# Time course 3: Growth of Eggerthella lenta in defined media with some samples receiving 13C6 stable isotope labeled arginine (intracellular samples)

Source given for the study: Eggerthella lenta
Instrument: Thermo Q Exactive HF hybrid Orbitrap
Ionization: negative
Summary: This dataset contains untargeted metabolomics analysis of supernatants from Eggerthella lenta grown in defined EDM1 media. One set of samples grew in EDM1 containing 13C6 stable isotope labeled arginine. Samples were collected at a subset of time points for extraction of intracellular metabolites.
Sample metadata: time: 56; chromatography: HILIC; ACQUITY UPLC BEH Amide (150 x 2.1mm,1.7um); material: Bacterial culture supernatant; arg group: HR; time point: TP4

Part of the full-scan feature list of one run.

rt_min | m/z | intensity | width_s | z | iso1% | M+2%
6.75 | 170.8708 | 1.0e5 | 6 | - | - | -
6.75 | 187.8610 | 8.9e4 | 5 | - | - | -
6.75 | 269.8451 | 8.9e4 | 4 | - | - | -
6.75 | 241.7935 | 8.0e4 | 4 | - | - | -
6.75 | 64.4552 | 6.9e4 | 4 | - | - | -
6.75 | 199.8515 | 6.6e4 | 5 | - | - | -
6.75 | 161.9030 | 6.3e4 | 4 | - | - | -
6.75 | 120.9077 | 5.9e4 | 6 | - | - | -
6.75 | 301.7277 | 5.9e4 | 2 | - | - | -
6.75 | 266.8508 | 5.5e4 | 2 | - | - | -
6.75 | 275.8799 | 5.0e4 | 3 | - | - | -
6.75 | 244.8492 | 4.8e4 | 3 | - | - | -
6.75 | 222.8301 | 4.7e4 | 2 | - | - | -
6.75 | 189.8580 | 4.4e4 | 5 | - | - | -
6.75 | 148.9103 | 4.1e4 | 3 | - | - | -
6.75 | 135.9023 | 3.7e4 | 4 | - | - | -
6.75 | 196.8949 | 3.4e4 | 4 | - | - | -
6.75 | 293.7412 | 3.3e4 | 3 | - | - | -
6.75 | 213.8734 | 3.1e4 | 7 | - | - | -
6.75 | 166.8660 | 2.4e4 | 2 | - | - | -
6.75 | 189.8697 | 2.4e4 | 4 | - | - | -
6.75 | 262.8130 | 2.4e4 | 3 | - | - | -
6.75 | 285.9090 | 2.3e4 | 2 | - | - | -
6.75 | 141.0305 | 1.9e4 | 15 | - | - | -
6.75 | 141.8682 | 1.8e4 | 3 | - | - | -
6.75 | 104.9133 | 1.6e4 | 4 | - | - | -
6.76 | 169.8340 | 1.9e5 | 4 | - | - | -
6.76 | 167.8368 | 1.7e5 | 3 | - | - | -
6.76 | 200.8589 | 1.2e5 | 4 | - | - | -
6.76 | 102.9320 | 1.1e5 | 3 | - | - | -
6.76 | 171.8316 | 1.1e5 | 3 | - | - | -
6.76 | 234.8199 | 6.4e4 | 4 | - | - | -
6.76 | 224.8272 | 6.2e4 | 2 | - | - | -
6.76 | 357.8806 | 4.6e4 | 3 | - | - | -
6.76 | 325.8626 | 4.6e4 | 3 | - | - | -
6.76 | 235.8278 | 4.0e4 | 4 | - | - | -
6.76 | 236.8169 | 3.4e4 | 3 | - | - | -
6.76 | 75.0088 | 3.4e4 | 8 | - | - | -
6.76 | 263.8555 | 3.3e4 | 2 | - | - | -
6.76 | 359.8775 | 3.1e4 | 2 | - | - | -
6.76 | 196.8772 | 3.1e4 | 3 | - | - | -
6.76 | 214.8595 | 3.0e4 | 4 | - | - | -
6.76 | 118.8997 | 2.4e4 | 4 | - | - | -
6.76 | 182.8965 | 2.3e4 | 3 | - | - | -
6.76 | 262.8926 | 2.2e4 | 2 | - | - | -
6.77 | 114.9341 | 1.2e5 | 9 | - | - | -
6.77 | 177.9031 | 8.5e4 | 4 | - | - | -
6.77 | 160.9355 | 5.2e4 | 4 | - | - | -
6.77 | 223.9087 | 5.2e4 | 3 | - | - | -
6.77 | 138.8899 | 3.6e4 | 4 | - | - | -
6.77 | 68.0142 | 1.9e4 | 15 | - | - | -
6.78 | 132.9002 | 1.8e5 | 3 | - | - | -
6.78 | 137.8918 | 1.4e5 | 2 | - | - | -
6.78 | 328.8104 | 1.4e5 | 2 | - | - | -
6.78 | 187.9419 | 1.2e5 | 2 | - | - | -
6.78 | 203.0826 | 1.0e5 | 3 | - | - | -
6.78 | 174.9262 | 9.8e4 | 4 | - | - | -
6.78 | 171.9318 | 5.0e4 | 4 | - | - | -
6.78 | 105.9895 | 4.4e4 | 7 | - | - | -
6.78 | 194.9243 | 3.0e4 | 4 | - | - | -
6.78 | 97.9314 | 2.5e4 | 3 | - | - | -
6.78 | 94.9807 | 2.4e4 | 5 | - | - | -
6.78 | 128.9285 | 2.2e4 | 3 | - | - | -
6.79 | 287.0441 | 1.5e5 | 3 | - | - | -
6.79 | 371.0057 | 5.5e4 | 2 | - | - | -
6.79 | 200.8900 | 3.3e4 | 3 | - | - | -
6.79 | 156.0304 | 1.4e4 | 28 | - | - | -
6.80 | 286.8537 | 3.9e4 | 3 | - | - | -
6.83 | 116.0126 | 1.4e4 | 29 | - | - | -
6.83 | 141.0015 | 1.3e4 | 13 | - | - | -
6.84 | 132.9235 | 8.2e4 | 8 | - | - | -
6.84 | 202.9291 | 6.2e4 | 4 | - | - | -
6.84 | 378.2037 | 4.8e4 | 4 | 1 | 16 | -
6.84 | 158.9390 | 1.5e4 | 5 | - | - | -
6.85 | 128.5483 | 3.1e4 | 4 | - | - | -
6.85 | 129.3727 | 3.1e4 | 3 | - | - | -
6.85 | 843.6314 | 2.8e4 | 5 | 1 | 60 | 29
6.85 | 130.9301 | 1.9e4 | 5 | - | - | -
6.85 | 384.8404 | 1.9e4 | 4 | - | - | -
6.85 | 114.0561 | 1.4e4 | 13 | - | - | -
6.86 | 548.7670 | 1.7e5 | 9 | 1 | 11 | 46
6.86 | 632.7288 | 1.1e5 | 8 | 1 | 10 | 57
6.86 | 716.6904 | 8.1e4 | 7 | 1 | 26 | 64
6.86 | 800.6521 | 6.9e4 | 6 | 1 | 56 | 68
6.86 | 884.6143 | 3.6e4 | 5 | 1 | 73 | 91
6.86 | 759.6701 | 3.0e4 | 5 | 1 | 72 | 33
6.86 | 842.6313 | 2.2e4 | 4 | - | - | -
6.86 | 804.6485 | 1.7e4 | 5 | - | - | -
6.86 | 468.8022 | 1.6e4 | 9 | - | - | -
6.86 | 132.9619 | 1.6e4 | 4 | - | - | -
6.86 | 888.6110 | 1.3e4 | 4 | - | - | -
6.86 | 720.6874 | 1.3e4 | 5 | - | - | -
6.87 | 758.6712 | 2.9e4 | 4 | - | - | -
6.87 | 552.7639 | 1.7e4 | 10 | - | - | -
6.87 | 636.7257 | 1.4e4 | 7 | - | - | -
6.92 | 102.0197 | 1.8e5 | 40 | - | - | -
6.92 | 622.6995 | 1.6e4 | 5 | - | - | -
6.92 | 126.0309 | 1.5e4 | 79 | - | - | -
6.94 | 406.1048 | 9.8e4 | 3 | - | - | -
6.94 | 214.0488 | 6.1e4 | 4 | - | - | -
6.94 | 213.0100 | 5.3e4 | 4 | - | - | -
6.94 | 275.0100 | 2.5e4 | 4 | - | - | -
6.94 | 538.7382 | 1.5e4 | 7 | - | - | -
6.95 | 186.0228 | 8.6e4 | 4 | - | - | -
6.95 | 115.8971 | 7.9e4 | 4 | - | - | -
6.95 | 360.0991 | 5.2e4 | 3 | - | - | -
6.95 | 144.8905 | 3.7e4 | 4 | - | - | -
6.95 | 165.0225 | 3.6e4 | 8 | - | - | -
6.95 | 132.0124 | 3.6e4 | 8 | - | - | -
6.95 | 321.0154 | 2.3e4 | 4 | - | - | -
6.95 | 454.7765 | 1.9e4 | 7 | - | - | -
6.95 | 364.8700 | 1.5e4 | 9 | - | - | -
6.96 | 130.0509 | 1.6e5 | 7 | - | - | -
6.96 | 89.0245 | 1.6e5 | 24 | 1 | 6 | 4
6.96 | 115.9157 | 4.2e4 | 8 | - | - | -
6.96 | 370.8150 | 3.6e4 | 8 | - | - | -
6.96 | 286.8537 | 3.5e4 | 8 | - | - | -
6.96 | 276.0178 | 3.3e4 | 7 | - | - | -
6.96 | 372.8125 | 2.3e4 | 7 | - | - | -
6.96 | 288.8511 | 2.1e4 | 8 | - | - | -
6.96 | 368.8129 | 2.1e4 | 8 | - | - | -
6.96 | 161.0457 | 1.9e4 | 31 | - | - | -
6.96 | 490.7303 | 1.7e4 | 8 | - | - | -
6.96 | 406.7690 | 1.7e4 | 8 | - | - | -
6.96 | 540.7355 | 1.6e4 | 8 | - | - | -
6.96 | 293.1762 | 1.6e4 | 6 | - | - | -
6.98 | 99.9258 | 2.0e5 | 4 | 1 | 10 | -
6.98 | 100.9261 | 2.2e4 | 4 | - | - | -
6.98 | 397.8342 | 1.4e4 | 5 | - | - | -
6.99 | 61.9883 | 1.7e5 | 5 | - | - | -
7.00 | 442.8131 | 3.7e4 | 9 | - | - | -
7.00 | 280.9086 | 1.7e4 | 16 | - | - | -
7.00 | 115.9141 | 1.4e4 | 8 | - | - | -
7.00 | 228.8849 | 1.2e4 | 3 | - | - | -
7.01 | 145.9497 | 7.2e4 | 7 | - | - | -
7.01 | 358.8516 | 5.1e4 | 10 | - | - | -
7.01 | 360.8515 | 2.8e4 | 7 | - | - | -
7.01 | 120.9278 | 2.3e4 | 10 | - | - | -
7.01 | 190.8612 | 2.0e4 | 15 | - | - | -
7.01 | 284.8516 | 1.3e4 | 4 | - | - | -
7.03 | 115.9426 | 1.0e5 | 5 | - | - | -
7.03 | 200.8900 | 7.2e4 | 12 | - | - | -
7.03 | 73.0295 | 4.1e4 | 36 | - | - | -
7.03 | 116.9958 | 1.9e4 | 21 | - | - | -
7.03 | 444.8127 | 1.8e4 | 8 | - | - | -
7.03 | 128.0090 | 1.6e4 | 19 | - | - | -
7.04 | 162.9399 | 2.9e4 | 8 | - | - | -
7.04 | 180.9311 | 2.2e4 | 13 | - | - | -
7.04 | 276.8902 | 2.1e4 | 9 | - | - | -
7.04 | 159.0663 | 1.3e4 | 4 | - | - | -
7.05 | 348.8219 | 1.7e4 | 7 | - | - | -
7.06 | 132.8679 | 7.7e4 | 7 | - | - | -
7.06 | 100.9297 | 3.1e4 | 9 | - | - | -
7.06 | 162.8391 | 1.3e4 | 5 | - | - | -
7.07 | 134.8652 | 5.3e4 | 7 | - | - | -
7.08 | 328.8104 | 1.5e5 | 7 | 1 | 21 | 10
7.08 | 100.9520 | 1.1e5 | 4 | - | - | -
7.08 | 144.9551 | 1.0e5 | 4 | - | - | -
7.08 | 137.8918 | 6.6e4 | 32 | - | - | -
7.08 | 100.9261 | 5.0e4 | 7 | - | - | -
7.08 | 192.9002 | 2.5e4 | 14 | - | - | -
7.08 | 172.8680 | 1.4e4 | 4 | - | - | -
7.08 | 419.8527 | 1.3e4 | 17 | - | - | -
7.10 | 105.9894 | 4.4e4 | 18 | - | - | -
7.10 | 274.8908 | 4.3e4 | 37 | - | - | -
7.10 | 272.8205 | 4.0e4 | 16 | - | - | -
7.10 | 183.9344 | 3.6e4 | 14 | - | - | -
7.10 | 217.8802 | 2.3e4 | 13 | - | - | -
7.10 | 170.8709 | 1.8e4 | 22 | - | - | -
7.10 | 215.8687 | 1.7e4 | 6 | - | - | -
7.10 | 326.8160 | 1.5e4 | 16 | - | - | -
7.10 | 84.0091 | 1.4e4 | 17 | - | - | -
7.11 | 171.9318 | 4.2e4 | 25 | - | - | -
7.11 | 236.9530 | 3.9e4 | 15 | - | - | -
7.11 | 122.9756 | 2.3e4 | 16 | - | - | -
7.11 | 219.9502 | 2.2e4 | 8 | - | - | -
7.11 | 235.0726 | 2.2e4 | 3 | - | - | -
7.11 | 182.8966 | 1.9e4 | 18 | - | - | -
7.11 | 159.9392 | 1.9e4 | 13 | - | - | -
7.11 | 265.9893 | 1.6e4 | 3 | - | - | -
7.11 | 196.9471 | 1.5e4 | 20 | - | - | -
7.12 | 130.0509 | 1.7e5 | 11 | - | - | -
7.12 | 135.8948 | 1.7e5 | 32 | - | - | -
7.12 | 118.9242 | 1.7e5 | 34 | - | - | -
7.12 | 129.9363 | 1.7e5 | 13 | - | - | -
7.12 | 276.0178 | 1.5e5 | 4 | 1 | 7 | 35
7.12 | 232.9313 | 1.4e5 | 5 | 1 | 20 | -
7.12 | 213.0100 | 1.2e5 | 3 | - | - | -
7.12 | 132.9235 | 8.5e4 | 40 | - | - | -
7.12 | 132.9002 | 7.9e4 | 31 | - | - | -
7.12 | 230.0127 | 6.1e4 | 3 | - | - | -
7.12 | 229.9373 | 5.8e4 | 6 | - | - | -
7.12 | 91.0197 | 5.6e4 | 17 | - | - | -
7.12 | 202.9291 | 5.1e4 | 11 | - | - | -
7.12 | 94.9807 | 4.5e4 | 25 | - | - | -
7.12 | 233.9303 | 4.1e4 | 7 | - | - | -
7.12 | 83.9307 | 3.2e4 | 5 | - | - | -
7.12 | 255.9272 | 3.2e4 | 3 | - | - | -
7.12 | 178.9033 | 3.0e4 | 31 | - | - | -
7.12 | 363.1073 | 2.9e4 | 3 | - | - | -
7.12 | 186.0228 | 2.8e4 | 3 | - | - | -
7.12 | 189.9317 | 2.4e4 | 9 | - | - | -
7.12 | 321.0156 | 2.3e4 | 3 | - | - | -
7.12 | 174.9297 | 2.0e4 | 8 | - | - | -
7.12 | 315.9382 | 1.9e4 | 9 | - | - | -
7.12 | 128.0621 | 1.9e4 | 27 | - | - | -
7.12 | 248.9867 | 1.8e4 | 3 | - | - | -
7.12 | 211.8855 | 1.6e4 | 27 | - | - | -
7.12 | 308.9982 | 1.5e4 | 3 | - | - | -
7.12 | 158.9390 | 1.4e4 | 6 | - | - | -
7.12 | 361.9796 | 1.4e4 | 4 | - | - | -
7.12 | 101.2200 | 1.4e4 | 10 | - | - | -
7.13 | 90.9871 | 4.1e4 | 8 | - | - | -
7.13 | 275.0101 | 4.0e4 | 4 | - | - | -
7.13 | 188.9420 | 2.1e4 | 5 | - | - | -
7.13 | 186.9340 | 1.7e4 | 5 | - | - | -
7.13 | 281.9502 | 1.5e4 | 26 | - | - | -
7.13 | 173.9222 | 1.4e4 | 6 | - | - | -
7.13 | 214.9353 | 1.3e4 | 4 | - | - | -
7.14 | 119.9243 | 2.6e4 | 32 | - | - | -
7.14 | 224.9088 | 2.6e4 | 8 | - | - | -
7.14 | 280.0137 | 2.0e4 | 6 | - | - | -
7.14 | 216.8769 | 1.4e4 | 8 | - | - | -
7.15 | 177.9032 | 1.6e5 | 31 | - | - | -
7.15 | 215.8768 | 9.2e4 | 27 | - | - | -
7.15 | 118.9327 | 3.3e4 | 15 | - | - | -
7.15 | 206.9060 | 2.1e4 | 18 | - | - | -
7.15 | 336.8593 | 2.0e4 | 6 | - | - | -
7.15 | 130.9365 | 2.0e4 | 10 | - | - | -
7.15 | 261.8926 | 1.7e4 | 8 | - | - | -
7.15 | 133.9237 | 1.5e4 | 10 | - | - | -
7.15 | 194.8994 | 1.5e4 | 6 | - | - | -
7.15 | 112.0404 | 1.4e4 | 6 | - | - | -
7.15 | 236.9294 | 1.3e4 | 32 | - | - | -
7.15 | 113.9040 | 1.3e4 | 27 | - | - | -
7.16 | 144.9301 | 6.5e4 | 23 | - | - | -
7.16 | 214.8799 | 4.2e4 | 27 | - | - | -
7.16 | 102.9488 | 4.1e4 | 34 | - | - | -
7.16 | 97.9314 | 3.4e4 | 29 | - | - | -
7.16 | 229.8743 | 3.3e4 | 27 | - | - | -
7.16 | 145.9307 | 2.1e4 | 15 | - | - | -
7.16 | 225.8975 | 2.1e4 | 6 | - | - | -
7.16 | 331.9329 | 1.8e4 | 13 | - | - | -
7.16 | 138.8900 | 1.8e4 | 24 | - | - | -
7.16 | 245.8752 | 1.7e4 | 11 | - | - | -
7.16 | 273.8206 | 1.5e4 | 13 | - | - | -
7.16 | 138.9069 | 1.5e4 | 9 | - | - | -
7.16 | 201.9577 | 1.4e4 | 8 | - | - | -
7.18 | 257.8193 | 7.8e4 | 13 | - | - | -
7.18 | 386.8418 | 1.6e4 | 13 | - | - | -
7.18 | 170.8334 | 1.4e4 | 14 | - | - | -
7.19 | 212.9109 | 3.3e4 | 32 | - | - | -
7.19 | 363.9439 | 2.0e4 | 13 | - | - | -
7.20 | 100.9523 | 2.0e5 | 11 | - | - | -
7.20 | 146.9386 | 1.7e5 | 37 | - | - | -
7.20 | 153.8686 | 1.1e5 | 12 | - | - | -
7.20 | 155.8657 | 6.6e4 | 12 | - | - | -
7.20 | 119.9076 | 6.6e4 | 20 | - | - | -
7.20 | 198.8645 | 3.6e4 | 12 | - | - | -
7.20 | 259.8164 | 2.8e4 | 12 | - | - | -
7.20 | 121.9047 | 2.5e4 | 22 | - | - | -
7.20 | 221.8426 | 2.5e4 | 8 | - | - | -
7.20 | 338.8596 | 2.3e4 | 8 | - | - | -
7.20 | 135.9025 | 1.9e4 | 27 | - | - | -
7.20 | 226.9094 | 1.8e4 | 8 | - | - | -
7.20 | 174.8641 | 1.8e4 | 12 | - | - | -
7.20 | 162.9138 | 1.6e4 | 23 | - | - | -
7.20 | 154.8688 | 1.5e4 | 8 | - | - | -
7.21 | 115.9441 | 1.9e5 | 7 | - | - | -
7.21 | 163.8974 | 1.7e5 | 20 | - | - | -
7.21 | 144.9557 | 1.3e5 | 22 | - | - | -
7.21 | 161.9137 | 1.2e5 | 24 | - | - | -
7.21 | 192.9288 | 1.2e5 | 27 | - | - | -
7.21 | 146.9274 | 9.9e4 | 28 | - | - | -
7.21 | 255.8223 | 9.2e4 | 12 | - | - | -
7.21 | 294.8312 | 7.0e4 | 23 | - | - | -
7.21 | 199.8511 | 6.9e4 | 23 | - | - | -
7.21 | 267.8482 | 4.3e4 | 15 | - | - | -
7.21 | 275.8799 | 4.1e4 | 31 | - | - | -
7.21 | 325.8625 | 3.9e4 | 23 | - | - | -
7.21 | 90.9336 | 3.3e4 | 32 | - | - | -
7.21 | 335.9122 | 2.8e4 | 12 | - | - | -
7.21 | 116.9333 | 2.7e4 | 7 | - | - | -
7.21 | 218.8535 | 2.5e4 | 13 | - | - | -
7.21 | 330.8085 | 2.1e4 | 10 | - | - | -
7.21 | 115.5698 | 2.0e4 | 10 | - | - | -
7.21 | 342.8777 | 1.8e4 | 16 | - | - | -
7.21 | 214.8594 | 1.8e4 | 23 | - | - | -
7.21 | 243.8995 | 1.8e4 | 8 | - | - | -
7.21 | 257.8568 | 1.7e4 | 20 | - | - | -
7.21 | 132.0302 | 1.4e4 | 21 | - | - | -
7.21 | 242.8544 | 1.4e4 | 23 | - | - | -
7.21 | 307.8811 | 1.3e4 | 7 | - | - | -
7.22 | 132.8679 | 8.5e4 | 10 | - | - | -
7.22 | 165.8944 | 6.3e4 | 19 | - | - | -
7.22 | 167.8367 | 5.8e4 | 9 | - | - | -
7.22 | 265.8511 | 5.2e4 | 20 | - | - | -
7.22 | 180.8997 | 5.1e4 | 35 | - | - | -
7.22 | 136.9098 | 2.5e4 | 14 | - | - | -
7.22 | 92.9290 | 1.6e4 | 22 | - | - | -
7.23 | 160.9355 | 6.4e4 | 31 | - | - | -
7.23 | 245.8490 | 2.8e4 | 17 | - | - | -
7.23 | 317.8306 | 2.2e4 | 13 | - | - | -
7.23 | 202.8577 | 2.2e4 | 15 | - | - | -
7.23 | 334.8921 | 2.2e4 | 15 | - | - | -
7.23 | 157.8629 | 1.4e4 | 8 | - | - | -
7.24 | 115.9426 | 1.6e5 | 5 | - | - | -
7.24 | 100.9359 | 1.4e5 | 3 | - | - | -
7.24 | 201.8591 | 7.3e4 | 20 | - | - | -
7.24 | 100.9383 | 6.8e4 | 5 | - | - | -
7.24 | 134.8654 | 6.2e4 | 9 | - | - | -
7.24 | 171.8314 | 3.0e4 | 8 | - | - | -
7.24 | 236.8173 | 2.9e4 | 10 | - | - | -
7.24 | 116.9322 | 2.8e4 | 12 | - | - | -
7.24 | 100.9414 | 1.8e4 | 6 | - | - | -
7.24 | 91.0072 | 1.8e4 | 7 | - | - | -
7.24 | 300.8155 | 1.6e4 | 17 | - | - | -
7.24 | 277.8286 | 1.6e4 | 21 | - | - | -
7.24 | 148.9391 | 1.5e4 | 20 | - | - | -
7.26 | 216.8538 | 1.5e5 | 26 | - | - | -
7.26 | 234.8200 | 6.7e4 | 10 | - | - | -
7.26 | 315.8337 | 2.7e4 | 14 | - | - | -
7.26 | 289.8858 | 2.6e4 | 12 | - | - | -
7.26 | 353.9152 | 1.4e4 | 9 | - | - | -
7.27 | 164.8976 | 2.2e4 | 21 | - | - | -
7.27 | 295.8313 | 2.1e4 | 24 | - | - | -
7.27 | 235.8203 | 2.0e4 | 12 | - | - | -
7.27 | 200.8512 | 1.5e4 | 29 | - | - | -
7.27 | 196.8533 | 1.5e4 | 7 | - | - | -
7.27 | 257.9137 | 1.4e4 | 22 | - | - | -
7.28 | 148.9187 | 2.8e4 | 29 | - | - | -
7.29 | 169.8340 | 7.7e4 | 8 | - | - | -
7.29 | 194.9242 | 5.3e4 | 27 | - | - | -
7.29 | 116.9443 | 2.0e4 | 3 | - | - | -
7.29 | 209.9192 | 1.8e4 | 9 | - | - | -
7.29 | 261.8512 | 1.7e4 | 27 | - | - | -
7.29 | 277.8770 | 1.6e4 | 31 | - | - | -
7.29 | 337.7970 | 1.5e4 | 17 | - | - | -
7.29 | 307.8564 | 1.4e4 | 26 | - | - | -
7.29 | 307.8964 | 1.4e4 | 6 | - | - | -
7.30 | 312.8364 | 1.6e5 | 25 | 1 | 26 | -
7.30 | 217.8541 | 3.9e4 | 20 | - | - | -
7.30 | 136.8630 | 3.1e4 | 9 | - | - | -
7.30 | 174.8872 | 1.9e4 | 28 | - | - | -
7.31 | 219.8455 | 3.4e4 | 15 | - | - | -
7.31 | 156.0127 | 1.7e4 | 12 | - | - | -
7.33 | 223.9087 | 1.5e5 | 33 | - | - | -
7.33 | 89.0245 | 1.5e5 | 23 | - | - | -
7.33 | 244.8488 | 1.3e5 | 19 | - | - | -
7.33 | 119.0235 | 1.8e4 | 31 | - | - | -
7.33 | 216.8767 | 1.6e4 | 20 | - | - | -
7.33 | 145.8917 | 1.4e4 | 24 | - | - | -
7.33 | 112.0404 | 1.3e4 | 5 | - | - | -
7.33 | 338.7957 | 1.2e4 | 19 | - | - | -
7.34 | 114.9341 | 1.9e5 | 32 | - | - | -
7.34 | 118.9268 | 1.1e5 | 32 | - | - | -
7.34 | 157.9313 | 9.6e4 | 11 | - | - | -
7.34 | 75.0088 | 6.3e4 | 20 | - | - | -
7.34 | 83.9308 | 3.4e4 | 22 | - | - | -
7.34 | 128.9286 | 2.9e4 | 19 | - | - | -
7.34 | 240.8710 | 2.8e4 | 18 | - | - | -
7.34 | 233.9364 | 2.0e4 | 5 | - | - | -
7.34 | 158.9315 | 1.9e4 | 6 | - | - | -
7.34 | 361.9619 | 1.7e4 | 3 | - | - | -
7.34 | 231.9249 | 1.5e4 | 6 | - | - | -
7.34 | 174.9339 | 1.5e4 | 6 | - | - | -
7.34 | 197.9095 | 1.4e4 | 17 | - | - | -
7.34 | 145.9561 | 1.3e4 | 8 | - | - | -
7.34 | 78.9591 | 1.3e4 | 25 | - | - | -
7.35 | 273.8912 | 1.8e5 | 18 | - | - | -
7.35 | 96.9697 | 9.9e4 | 35 | - | - | -
7.35 | 293.9743 | 9.6e4 | 4 | - | - | -
7.35 | 148.0438 | 5.5e4 | 4 | - | - | -
7.35 | 159.0856 | 4.6e4 | 3 | - | - | -
7.35 | 295.9747 | 4.0e4 | 4 | - | - | -
7.35 | 230.9665 | 3.3e4 | 6 | - | - | -
7.35 | 292.9667 | 3.1e4 | 3 | - | - | -
7.35 | 84.9387 | 2.3e4 | 19 | - | - | -
7.35 | 128.0623 | 2.1e4 | 15 | - | - | -
7.35 | 338.9720 | 2.0e4 | 4 | - | - | -
7.35 | 195.9138 | 1.8e4 | 18 | - | - | -
7.35 | 188.9420 | 1.7e4 | 6 | - | - | -
7.35 | 275.8880 | 1.5e4 | 32 | - | - | -
7.35 | 133.9237 | 1.3e4 | 17 | - | - | -
7.36 | 142.9817 | 3.8e4 | 8 | - | - | -
7.36 | 160.0615 | 2.4e4 | 3 | - | - | -
7.36 | 297.9700 | 1.7e4 | 5 | - | - | -
7.36 | 196.9100 | 1.4e4 | 32 | - | - | -
7.37 | 105.0194 | 1.3e4 | 6 | - | - | -
7.38 | 115.8972 | 1.5e5 | 6 | 1 | 12 | 5
7.38 | 144.8902 | 9.0e4 | 4 | - | - | -
7.38 | 116.9043 | 4.4e4 | 4 | 1 | 16 | -
7.38 | 307.8968 | 1.2e4 | 12 | - | - | -
7.40 | 100.9520 | 1.3e5 | 4 | - | - | -
7.40 | 115.9263 | 1.0e5 | 7 | - | - | -
7.40 | 196.8948 | 2.7e4 | 32 | - | - | -
7.40 | 372.8084 | 2.6e4 | 31 | - | - | -
7.40 | 168.9811 | 2.2e4 | 15 | - | - | -
7.40 | 134.9237 | 2.2e4 | 17 | - | - | -
7.40 | 116.2731 | 1.8e4 | 31 | - | - | -
